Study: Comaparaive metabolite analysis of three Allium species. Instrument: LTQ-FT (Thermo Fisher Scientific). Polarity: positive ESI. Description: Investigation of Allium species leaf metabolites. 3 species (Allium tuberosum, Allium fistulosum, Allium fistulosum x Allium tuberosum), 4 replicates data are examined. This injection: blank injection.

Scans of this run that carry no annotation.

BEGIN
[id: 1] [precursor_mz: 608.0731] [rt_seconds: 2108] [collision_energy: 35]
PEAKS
590.002: 100
441.892: 88
395.258: 71
591.933: 30
427.138: 23
575.951: 17
396.292: 14
367.854: 14
352.945: 10
349.966: 9
516.105: 8
561.044: 8
363.291: 7
577.188: 6
385.767: 4
370.017: 3
448.333: 2
END

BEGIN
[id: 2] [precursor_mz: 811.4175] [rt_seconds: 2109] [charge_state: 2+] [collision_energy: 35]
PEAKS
736.593: 100
680.617: 31
679.857: 29
788.144: 20
737.397: 16
1164.524: 15
666.032: 14
722.610: 11
1165.545: 9
801.722: 9
1065.483: 7
1221.533: 7
793.554: 6
789.129: 5
1066.465: 5
1222.607: 5
994.465: 4
792.838: 3
1166.499: 3
727.639: 3
666.936: 3
738.024: 3
728.391: 2
538.230: 2
END

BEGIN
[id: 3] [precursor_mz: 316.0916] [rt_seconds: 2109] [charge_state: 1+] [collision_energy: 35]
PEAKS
260.921: 100
272.746: 57
288.141: 27
300.254: 24
298.150: 24
306.833: 20
270.122: 19
297.089: 16
218.939: 15
301.034: 13
95.023: 13
177.129: 11
287.341: 11
243.911: 11
251.209: 10
294.224: 10
274.951: 8
295.259: 8
280.188: 8
206.092: 8
109.028: 8
172.221: 7
152.173: 7
145.113: 7
185.109: 6
299.070: 5
236.737: 5
304.116: 5
260.019: 4
311.878: 4
173.129: 4
121.102: 4
250.178: 3
222.216: 3
246.155: 3
213.003: 3
END

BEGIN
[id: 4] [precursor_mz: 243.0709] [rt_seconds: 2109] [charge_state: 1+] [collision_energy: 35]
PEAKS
235.005: 100
225.201: 40
221.226: 10
215.048: 7
199.183: 7
223.145: 7
109.038: 6
227.778: 6
215.959: 4
182.914: 4
195.176: 4
196.954: 4
187.930: 3
161.084: 3
145.190: 3
135.161: 3
146.181: 2
79.100: 2
200.154: 2
130.143: 2
END

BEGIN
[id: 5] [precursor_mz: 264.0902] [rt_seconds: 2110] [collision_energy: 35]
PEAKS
248.943: 100
235.972: 2
179.967: 2
246.207: 2
251.095: 2
END

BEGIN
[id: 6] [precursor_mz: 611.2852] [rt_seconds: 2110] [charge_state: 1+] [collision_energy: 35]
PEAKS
398.292: 100
449.259: 99
448.242: 43
397.299: 39
578.221: 32
399.301: 17
450.355: 16
437.194: 13
195.124: 13
366.260: 12
369.265: 11
593.181: 10
579.260: 9
436.206: 6
196.191: 6
368.273: 6
236.213: 6
365.274: 6
237.270: 4
592.332: 4
367.286: 4
435.232: 3
438.317: 2
349.250: 2
337.237: 2
561.279: 2
END

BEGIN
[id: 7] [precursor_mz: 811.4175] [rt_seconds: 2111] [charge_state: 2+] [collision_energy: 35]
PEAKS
736.562: 100
680.064: 50
788.090: 20
1164.544: 17
737.493: 17
666.070: 13
722.607: 13
680.981: 10
1165.578: 10
793.610: 8
1065.431: 8
1221.594: 7
801.655: 6
728.243: 5
1222.543: 5
994.537: 4
789.012: 4
1066.532: 3
792.763: 3
1166.671: 3
723.553: 3
667.002: 2
308.161: 2
671.701: 2
456.311: 2
END

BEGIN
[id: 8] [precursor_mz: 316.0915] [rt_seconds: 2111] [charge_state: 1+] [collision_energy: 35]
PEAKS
260.874: 100
306.939: 43
272.934: 41
299.993: 38
271.090: 32
272.175: 30
298.264: 27
273.728: 26
204.257: 25
231.245: 21
287.773: 21
219.257: 16
121.090: 15
269.763: 14
279.951: 13
293.789: 12
289.822: 12
241.031: 11
150.119: 11
223.054: 11
275.168: 10
176.135: 10
133.143: 9
170.011: 9
206.111: 8
278.731: 7
217.088: 7
286.174: 7
285.176: 7
295.269: 6
152.009: 6
264.916: 5
100.133: 5
310.980: 5
175.048: 5
143.097: 5
END

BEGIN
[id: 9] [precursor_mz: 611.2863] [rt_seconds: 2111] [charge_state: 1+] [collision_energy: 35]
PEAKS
449.165: 100
398.265: 92
397.258: 48
448.162: 42
578.217: 32
450.241: 18
437.196: 15
195.127: 15
399.270: 14
369.156: 11
366.195: 10
593.212: 9
436.271: 9
196.158: 8
579.263: 7
236.167: 6
365.155: 6
368.183: 6
237.237: 5
435.235: 4
592.202: 4
174.141: 3
367.173: 3
438.128: 2
337.248: 2
445.093: 2
381.248: 2
595.102: 2
END

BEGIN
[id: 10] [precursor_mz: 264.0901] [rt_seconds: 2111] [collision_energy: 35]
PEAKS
248.989: 100
246.265: 5
235.966: 3
236.934: 2
END

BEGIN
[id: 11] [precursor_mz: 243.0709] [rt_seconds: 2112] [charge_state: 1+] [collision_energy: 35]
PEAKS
235.260: 100
222.236: 71
225.207: 68
202.154: 24
212.231: 18
197.146: 9
201.200: 8
199.181: 8
173.136: 7
165.099: 7
109.027: 6
207.209: 5
168.961: 5
187.164: 5
236.043: 5
213.214: 4
220.944: 3
215.222: 3
197.905: 3
226.271: 2
182.998: 2
END

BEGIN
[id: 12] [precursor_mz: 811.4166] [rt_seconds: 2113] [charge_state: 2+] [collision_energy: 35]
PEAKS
736.586: 100
679.877: 34
680.532: 23
788.041: 17
737.487: 17
1164.543: 15
666.033: 15
722.646: 13
1165.509: 10
1065.478: 8
793.638: 8
1221.546: 7
801.713: 6
1222.668: 5
1166.490: 5
727.674: 4
1066.464: 4
788.962: 4
994.388: 4
792.869: 4
538.319: 3
728.586: 3
308.322: 3
723.694: 2
END

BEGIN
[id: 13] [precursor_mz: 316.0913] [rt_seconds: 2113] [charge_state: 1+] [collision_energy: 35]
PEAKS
260.981: 100
300.099: 47
273.085: 40
298.319: 39
250.919: 32
279.058: 30
275.122: 25
297.130: 21
288.061: 19
306.900: 18
213.196: 17
219.148: 13
185.013: 13
308.295: 12
255.909: 12
269.122: 12
290.781: 11
133.076: 10
254.985: 10
215.078: 10
191.175: 10
284.060: 9
272.024: 8
211.267: 8
257.906: 8
176.082: 8
301.062: 8
273.761: 7
252.147: 7
221.772: 7
265.831: 6
193.154: 6
259.747: 5
304.745: 5
250.155: 5
93.901: 5
END

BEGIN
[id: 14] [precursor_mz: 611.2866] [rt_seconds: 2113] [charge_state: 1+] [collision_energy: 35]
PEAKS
398.273: 100
449.194: 94
448.206: 41
397.230: 40
578.227: 28
450.284: 19
399.317: 17
437.188: 15
195.081: 10
366.234: 10
593.223: 9
579.395: 9
369.174: 9
436.229: 8
196.177: 7
365.221: 6
236.160: 6
237.178: 5
368.174: 5
592.362: 4
367.231: 3
435.276: 3
445.032: 3
337.244: 3
175.180: 2
594.693: 2
438.312: 2
END

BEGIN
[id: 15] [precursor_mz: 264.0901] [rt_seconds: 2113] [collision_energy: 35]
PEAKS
249.028: 100
246.282: 3
218.152: 3
235.962: 2
END

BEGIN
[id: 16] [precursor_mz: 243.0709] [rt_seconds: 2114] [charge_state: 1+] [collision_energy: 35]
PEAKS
235.262: 100
221.932: 49
225.238: 30
234.203: 13
201.916: 11
196.989: 7
227.191: 7
77.088: 5
198.960: 5
236.176: 5
213.156: 4
215.200: 3
228.111: 2
187.105: 2
END

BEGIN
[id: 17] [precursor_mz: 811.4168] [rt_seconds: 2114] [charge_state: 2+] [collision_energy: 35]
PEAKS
736.608: 100
680.581: 30
679.790: 24
788.160: 15
1164.575: 15
737.553: 15
666.166: 14
1165.475: 11
723.103: 7
793.206: 7
1221.615: 6
794.093: 6
722.375: 6
1065.488: 6
1066.562: 5
801.656: 5
727.794: 5
994.530: 4
1222.600: 4
1166.562: 3
456.307: 3
788.920: 3
667.071: 3
1223.622: 3
439.102: 2
END

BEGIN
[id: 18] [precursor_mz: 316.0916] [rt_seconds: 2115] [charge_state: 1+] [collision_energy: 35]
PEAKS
260.905: 100
272.864: 58
298.275: 46
288.213: 42
274.919: 40
297.136: 33
299.356: 29
293.971: 28
289.110: 25
255.308: 24
300.123: 23
294.806: 21
252.275: 19
289.936: 19
232.813: 18
278.834: 16
273.742: 15
203.241: 15
245.281: 15
271.825: 14
308.115: 14
131.084: 13
256.032: 12
257.072: 12
261.923: 11
175.155: 10
285.824: 10
169.904: 9
123.093: 9
231.130: 9
259.772: 9
243.239: 8
217.252: 8
291.694: 8
280.249: 7
128.060: 6
END

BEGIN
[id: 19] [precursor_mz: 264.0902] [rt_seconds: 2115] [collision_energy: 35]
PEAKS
249.109: 100
235.921: 2
END

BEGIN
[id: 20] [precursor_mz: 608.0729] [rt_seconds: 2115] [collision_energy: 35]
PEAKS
395.254: 100
590.032: 100
441.934: 91
592.142: 24
396.236: 21
426.988: 18
576.051: 13
353.062: 12
367.857: 12
560.963: 10
350.051: 9
577.178: 9
591.437: 8
363.250: 8
575.450: 7
516.263: 5
385.670: 5
369.929: 4
367.192: 2
364.228: 2
END

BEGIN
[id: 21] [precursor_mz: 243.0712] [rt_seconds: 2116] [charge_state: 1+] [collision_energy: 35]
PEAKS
234.956: 100
225.165: 36
227.222: 16
222.766: 15
222.102: 13
202.079: 9
212.200: 8
196.870: 8
76.972: 7
200.147: 5
111.101: 4
199.048: 3
195.054: 3
214.819: 2
226.146: 2
161.196: 2
141.099: 2
END

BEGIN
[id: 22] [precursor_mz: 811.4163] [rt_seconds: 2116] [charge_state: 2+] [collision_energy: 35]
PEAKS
736.614: 100
680.058: 45
788.123: 20
737.485: 19
1164.577: 18
1165.557: 14
681.014: 13
722.581: 11
666.602: 9
1065.505: 8
665.765: 7
1221.495: 6
793.183: 6
1222.591: 6
801.733: 6
789.042: 5
793.928: 5
994.378: 4
727.708: 4
1166.607: 3
1066.533: 3
995.445: 2
END

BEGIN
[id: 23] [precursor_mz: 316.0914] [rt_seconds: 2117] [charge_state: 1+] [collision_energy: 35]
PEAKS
298.101: 100
260.921: 90
297.159: 83
295.348: 64
273.071: 59
306.777: 41
274.750: 38
288.125: 29
287.153: 29
288.985: 26
204.197: 25
300.060: 25
286.180: 23
279.058: 22
206.024: 19
309.090: 19
251.090: 18
244.216: 17
284.131: 16
221.869: 15
144.120: 15
257.945: 15
201.200: 13
211.088: 13
302.033: 13
199.151: 12
158.915: 11
251.979: 11
151.182: 9
300.701: 9
132.976: 8
264.934: 8
217.241: 7
282.067: 7
237.188: 7
164.205: 7
END

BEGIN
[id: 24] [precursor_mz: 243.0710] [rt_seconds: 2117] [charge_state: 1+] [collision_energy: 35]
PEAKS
235.107: 100
225.031: 36
234.266: 17
222.082: 16
235.805: 14
201.111: 8
207.068: 6
202.164: 6
196.980: 5
193.094: 5
199.136: 5
226.089: 4
183.043: 4
215.023: 3
113.125: 3
239.811: 3
143.172: 3
221.023: 3
226.933: 2
169.172: 2
153.054: 2
187.238: 2
109.133: 2
END

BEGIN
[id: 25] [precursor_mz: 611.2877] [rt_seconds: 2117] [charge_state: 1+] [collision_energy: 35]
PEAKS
449.192: 100
398.282: 95
397.237: 50
448.142: 44
578.213: 38
399.351: 18
450.336: 16
437.201: 15
366.184: 14
195.188: 13
369.313: 12
593.183: 10
579.238: 9
436.111: 8
236.201: 8
365.178: 6
592.428: 6
368.229: 6
196.161: 5
237.206: 5
438.272: 4
367.317: 4
435.161: 3
561.349: 3
337.250: 3
224.166: 3
370.299: 3
353.117: 2
END

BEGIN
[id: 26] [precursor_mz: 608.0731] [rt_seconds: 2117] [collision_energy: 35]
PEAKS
590.001: 100
441.909: 96
395.241: 89
591.978: 22
426.991: 17
396.266: 15
367.879: 15
576.009: 14
350.028: 10
589.290: 10
561.151: 10
577.053: 9
353.095: 8
363.219: 8
515.961: 8
575.199: 6
591.277: 6
369.995: 3
448.313: 2
426.338: 2
END

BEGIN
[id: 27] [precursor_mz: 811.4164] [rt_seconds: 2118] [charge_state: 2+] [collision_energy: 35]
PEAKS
736.579: 100
680.087: 50
737.589: 19
1164.548: 17
722.612: 13
1165.517: 12
787.844: 12
788.628: 12
666.090: 11
793.136: 7
1065.486: 7
1221.609: 7
801.638: 6
681.099: 6
1222.604: 5
794.116: 5
994.419: 4
1066.510: 4
727.768: 4
1166.636: 4
456.224: 3
667.027: 3
723.502: 2
308.180: 2
780.323: 2
END

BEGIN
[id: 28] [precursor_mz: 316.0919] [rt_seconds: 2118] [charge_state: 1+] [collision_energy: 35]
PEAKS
273.116: 100
274.750: 99
260.998: 95
297.231: 91
298.155: 83
288.219: 49
280.182: 46
279.161: 45
306.693: 42
307.980: 36
299.964: 34
207.823: 30
270.121: 29
286.175: 25
272.010: 24
265.045: 24
259.011: 22
218.219: 16
187.041: 12
301.152: 10
230.223: 10
210.003: 10
133.172: 10
245.954: 9
270.838: 9
255.235: 8
283.084: 8
289.822: 8
199.133: 8
185.146: 7
171.086: 7
241.263: 6
189.151: 5
222.019: 5
249.002: 5
151.975: 5
END

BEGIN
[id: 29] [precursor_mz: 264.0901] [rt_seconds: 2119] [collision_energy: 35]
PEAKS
248.968: 100
246.199: 5
236.093: 2
217.995: 2
END

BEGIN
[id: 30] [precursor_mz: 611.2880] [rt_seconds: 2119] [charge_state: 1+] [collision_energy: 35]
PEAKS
398.258: 100
449.228: 99
448.204: 47
397.240: 42
578.243: 30
450.308: 21
399.339: 20
437.146: 16
195.113: 13
366.206: 12
369.174: 11
579.225: 10
236.237: 8
593.209: 8
196.221: 8
436.170: 7
365.256: 6
592.437: 5
368.170: 5
367.266: 4
237.171: 4
438.187: 3
349.288: 3
445.025: 3
370.247: 2
337.270: 2
435.344: 2
END

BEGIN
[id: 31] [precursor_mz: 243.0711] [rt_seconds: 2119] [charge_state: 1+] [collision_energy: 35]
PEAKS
234.947: 100
225.218: 40
222.259: 26
227.096: 15
197.130: 10
169.045: 7
205.025: 7
202.022: 7
165.203: 6
215.158: 5
212.011: 5
77.086: 5
97.054: 4
200.066: 4
131.160: 3
178.850: 3
147.118: 3
175.062: 3
159.162: 2
201.153: 2
226.166: 2
216.029: 2
224.215: 2
223.238: 2
183.161: 2
END

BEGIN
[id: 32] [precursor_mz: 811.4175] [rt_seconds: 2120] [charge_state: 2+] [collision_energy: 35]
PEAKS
736.598: 100
680.161: 49
737.502: 23
788.190: 18
666.104: 15
1164.557: 15
722.700: 14
1165.589: 11
680.870: 10
1065.598: 9
794.098: 7
802.133: 7
793.226: 6
723.593: 6
789.091: 5
1221.629: 5
1222.616: 5
1066.532: 4
666.991: 3
995.308: 3
727.855: 3
1166.615: 3
728.776: 2
1223.665: 2
308.195: 2
801.358: 2
1067.489: 2
671.129: 2
994.300: 2
END

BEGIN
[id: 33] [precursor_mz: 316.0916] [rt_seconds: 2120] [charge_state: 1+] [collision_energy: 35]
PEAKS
260.988: 100
273.193: 65
298.201: 49
297.290: 47
287.938: 21
294.179: 13
270.042: 13
145.105: 11
307.045: 10
305.012: 10
286.121: 9
279.112: 9
282.976: 8
296.365: 7
299.810: 7
309.132: 6
151.040: 6
149.180: 6
292.895: 6
313.229: 6
123.036: 6
288.828: 5
237.191: 5
311.863: 5
281.256: 5
177.140: 4
306.283: 4
222.090: 4
150.077: 3
201.000: 3
148.177: 3
133.912: 3
176.149: 2
END

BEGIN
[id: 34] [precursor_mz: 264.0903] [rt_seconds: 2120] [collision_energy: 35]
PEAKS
249.064: 100
235.912: 3
END

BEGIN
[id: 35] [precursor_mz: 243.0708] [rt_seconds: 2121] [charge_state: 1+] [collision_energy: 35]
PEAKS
235.020: 100
225.079: 36
222.185: 16
233.785: 9
197.242: 6
202.101: 6
165.080: 5
227.184: 5
143.164: 5
131.156: 4
226.096: 4
212.094: 4
201.191: 4
215.232: 3
199.183: 3
228.165: 3
187.111: 3
173.036: 3
159.194: 3
129.103: 2
91.105: 2
188.938: 2
END

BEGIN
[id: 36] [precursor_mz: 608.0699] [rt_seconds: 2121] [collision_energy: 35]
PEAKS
590.024: 100
441.897: 81
395.269: 81
591.989: 21
396.329: 19
426.965: 19
575.878: 15
367.891: 12
353.079: 9
561.084: 9
349.927: 8
576.949: 7
591.366: 6
516.138: 5
363.163: 5
370.005: 3
593.239: 2
440.038: 2
END

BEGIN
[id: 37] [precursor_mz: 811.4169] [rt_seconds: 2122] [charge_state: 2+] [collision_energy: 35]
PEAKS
736.621: 100
680.104: 47
788.135: 17
1164.507: 16
737.546: 16
666.079: 14
1165.493: 11
680.982: 11
722.582: 10
1065.460: 8
801.665: 7
793.102: 6
788.966: 6
1221.559: 6
1066.469: 5
727.658: 4
994.417: 4
1166.537: 4
1222.574: 4
794.084: 4
667.011: 3
308.286: 3
723.574: 3
555.228: 2
END

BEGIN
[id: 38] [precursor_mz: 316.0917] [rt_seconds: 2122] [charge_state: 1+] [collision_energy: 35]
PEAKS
297.223: 100
260.934: 68
298.196: 64
272.892: 53
287.925: 46
260.093: 37
295.921: 27
275.021: 26
290.787: 19
304.221: 17
269.832: 16
144.121: 14
162.210: 13
279.967: 13
249.238: 11
278.912: 11
292.765: 11
243.081: 11
210.259: 11
200.237: 10
263.054: 10
200.995: 9
198.886: 9
251.169: 9
258.756: 8
272.091: 8
234.166: 8
233.205: 7
206.010: 7
312.963: 7
273.728: 7
135.907: 7
133.054: 6
309.091: 6
276.088: 6
223.202: 5
END

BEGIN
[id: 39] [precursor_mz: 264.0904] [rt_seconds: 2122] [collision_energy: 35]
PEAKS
248.976: 100
246.095: 3
END

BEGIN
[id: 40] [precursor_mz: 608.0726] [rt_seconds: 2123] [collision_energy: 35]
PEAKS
589.985: 100
395.279: 87
441.954: 77
396.357: 20
592.043: 19
427.101: 18
576.100: 13
353.024: 11
367.989: 11
561.049: 9
577.128: 8
350.056: 8
575.415: 6
363.274: 6
591.352: 6
516.081: 5
369.897: 3
367.321: 3
385.760: 2
562.168: 2
355.048: 2
END
